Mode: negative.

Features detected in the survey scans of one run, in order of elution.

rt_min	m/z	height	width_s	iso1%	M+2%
11.85	170.835	2.7e1	8	-	-
11.85	125.931	1.7e1	15	-	-
11.85	123.902	6.1e0	4	-	-
11.86	102.950	2.4e1	16	-	-
11.86	297.166	1.9e1	6	-	-
11.86	168.837	1.4e1	5	-	-
11.86	174.825	6.6e0	5	-	-
11.87	137.007	3.3e1	7	-	-
11.87	162.988	1.4e1	2	-	-
11.87	114.937	1.4e1	9	-	-
11.87	339.212	1.3e1	4	-	-
11.88	134.992	7.1e0	7	-	-
11.89	117.928	2.4e1	6	-	-
11.89	168.842	1.8e1	11	-	-
11.91	405.271	3.2e1	3	-	-
11.91	127.871	1.8e1	5	-	-
11.92	164.843	1.4e1	5	-	-
11.92	163.869	8.7e0	3	-	-
11.93	197.810	3.3e1	4	-	-
11.93	143.987	5.9e0	5	-	-
11.93	118.924	5.1e0	3	-	-
11.94	183.019	1.1e1	6	-	-
11.94	178.980	8.5e0	6	-	-
11.94	101.932	6.7e0	4	-	-
11.95	136.893	1.7e1	10	-	-
11.95	208.833	6.1e0	5	-	-
11.97	101.938	1.1e1	3	-	-
11.97	123.900	6.6e0	6	-	-
11.98	134.894	2.4e1	4	-	-
11.98	265.157	1.8e1	5	-	-
11.98	136.899	9.1e0	6	-	-
11.99	162.845	2.8e1	9	-	-
12.00	162.981	9.1e0	4	-	-
12.00	179.843	4.1e0	4	-	-
12.01	117.930	2.8e1	13	-	-
12.01	188.862	5.1e0	5	-	-
12.02	141.870	1.9e1	7	-	-
12.02	174.834	1.3e1	4	-	-
12.02	160.845	2.3e1	7	-	-
12.03	145.936	6.1e0	4	-	-
